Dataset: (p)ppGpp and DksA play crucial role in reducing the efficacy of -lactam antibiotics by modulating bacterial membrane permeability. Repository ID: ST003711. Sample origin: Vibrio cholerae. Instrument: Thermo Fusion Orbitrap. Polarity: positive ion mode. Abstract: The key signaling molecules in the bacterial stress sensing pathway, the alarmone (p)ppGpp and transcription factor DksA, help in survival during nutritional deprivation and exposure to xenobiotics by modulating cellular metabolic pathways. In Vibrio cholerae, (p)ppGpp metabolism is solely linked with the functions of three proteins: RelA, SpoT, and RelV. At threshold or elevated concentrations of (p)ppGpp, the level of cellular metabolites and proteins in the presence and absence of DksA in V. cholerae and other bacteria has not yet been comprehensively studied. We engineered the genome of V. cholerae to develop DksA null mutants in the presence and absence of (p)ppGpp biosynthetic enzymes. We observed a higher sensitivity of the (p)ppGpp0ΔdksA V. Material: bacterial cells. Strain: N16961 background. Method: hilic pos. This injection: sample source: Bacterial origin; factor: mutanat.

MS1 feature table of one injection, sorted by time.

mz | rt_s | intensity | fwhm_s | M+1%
486.553 | 312 | 1.7e4 | 50 | -
219.134 | 312 | 1.1e4 | 11 | -
156.984 | 312 | 9.5e3 | 48 | -
248.781 | 312 | 9.0e3 | 52 | -
361.209 | 312 | 8.5e3 | 11 | -
304.743 | 312 | 8.3e3 | 34 | -
602.471 | 312 | 7.5e3 | 14 | -
845.596 | 312 | 7.5e3 | 16 | -
616.447 | 312 | 7.3e3 | 48 | -
134.118 | 312 | 7.2e3 | 9 | -
289.777 | 312 | 7.1e3 | 45 | -
880.502 | 312 | 6.7e3 | 11 | -
696.372 | 312 | 6.4e3 | 14 | -
109.076 | 312 | 6.4e3 | 154 | -
172.153 | 312 | 5.3e3 | 44 | -
495.601 | 312 | 5.2e3 | 18 | -
540.517 | 312 | 5.0e3 | 14 | -
156.042 | 314 | 4.5e4 | 11 | -
472.350 | 314 | 3.5e4 | 9 | 26
159.113 | 314 | 3.0e4 | 11 | -
144.102 | 314 | 2.7e4 | 12 | -
394.649 | 314 | 2.5e4 | 53 | -
470.579 | 314 | 2.4e4 | 23 | -
468.582 | 314 | 2.2e4 | 23 | -
412.621 | 314 | 2.1e4 | 21 | -
246.145 | 314 | 1.9e4 | 11 | -
322.714 | 314 | 1.8e4 | 52 | -
141.102 | 314 | 1.7e4 | 9 | -
517.143 | 314 | 1.5e4 | 7 | -
544.512 | 314 | 1.5e4 | 20 | -
542.515 | 314 | 1.4e4 | 20 | -
402.235 | 314 | 1.1e4 | 9 | -
378.675 | 314 | 1.1e4 | 23 | -
340.685 | 314 | 1.0e4 | 52 | -
528.538 | 314 | 8.3e3 | 36 | -
562.483 | 314 | 7.8e3 | 46 | -
324.712 | 314 | 7.4e3 | 50 | -
170.854 | 314 | 7.3e3 | 52 | -
694.374 | 314 | 6.7e3 | 41 | -
992.102 | 314 | 6.6e3 | 12 | -
450.611 | 314 | 6.2e3 | 16 | -
600.473 | 314 | 5.7e3 | 12 | -
446.591 | 314 | 5.6e3 | 12 | -
260.161 | 315 | 4.3e4 | 11 | 9
241.204 | 315 | 4.3e4 | 7 | -
176.139 | 315 | 4.2e4 | 12 | -
320.717 | 315 | 2.9e4 | 52 | -
113.107 | 315 | 2.1e4 | 82 | -
318.720 | 315 | 2.0e4 | 52 | -
244.787 | 315 | 1.9e4 | 53 | -
198.087 | 315 | 1.9e4 | 9 | -
484.556 | 315 | 1.7e4 | 23 | -
298.116 | 315 | 1.2e4 | 9 | -
560.486 | 315 | 1.2e4 | 23 | -
225.970 | 315 | 1.0e4 | 14 | -
676.403 | 315 | 9.5e3 | 12 | -
589.431 | 315 | 8.3e3 | 9 | -
634.418 | 315 | 7.5e3 | 34 | -
394.197 | 315 | 6.8e3 | 16 | -
678.400 | 315 | 6.5e3 | 14 | -
474.574 | 315 | 6.2e3 | 32 | -
842.638 | 315 | 5.8e3 | 11 | -
115.075 | 315 | 5.7e3 | 60 | -
522.521 | 315 | 5.2e3 | 14 | -
841.602 | 315 | 5.2e3 | 11 | -
886.525 | 317 | 4.1e4 | 9 | 48
756.923 | 317 | 3.7e4 | 9 | -
754.926 | 317 | 3.5e4 | 5 | -
731.999 | 317 | 3.4e4 | 9 | -
104.053 | 317 | 3.3e4 | 12 | -
752.929 | 317 | 3.1e4 | 5 | -
775.855 | 317 | 2.7e4 | 9 | -
773.858 | 317 | 2.6e4 | 5 | -
233.150 | 317 | 2.6e4 | 9 | -
777.852 | 317 | 2.1e4 | 5 | -
794.788 | 317 | 1.9e4 | 5 | -
798.782 | 317 | 1.8e4 | 7 | -
796.785 | 317 | 1.7e4 | 14 | -
779.850 | 317 | 1.6e4 | 7 | -
117.139 | 317 | 1.4e4 | 119 | -
299.903 | 317 | 1.3e4 | 12 | -
817.714 | 317 | 1.3e4 | 16 | -
819.711 | 317 | 1.2e4 | 14 | -
313.114 | 317 | 1.2e4 | 11 | -
803.737 | 317 | 1.1e4 | 14 | -
618.445 | 317 | 1.1e4 | 32 | -
645.973 | 317 | 1.0e4 | 9 | 69
821.708 | 317 | 1.0e4 | 12 | -
838.644 | 317 | 1.0e4 | 14 | -
815.717 | 317 | 9.9e3 | 16 | -
840.641 | 317 | 9.5e3 | 16 | -
301.900 | 317 | 8.6e3 | 11 | -
801.740 | 317 | 8.3e3 | 14 | -
636.416 | 317 | 7.8e3 | 48 | -
861.570 | 317 | 7.4e3 | 18 | -
604.468 | 317 | 7.2e3 | 18 | -
298.726 | 317 | 7.1e3 | 16 | -
778.813 | 317 | 6.8e3 | 7 | -
102.055 | 317 | 6.7e3 | 12 | -
456.603 | 317 | 6.1e3 | 41 | -
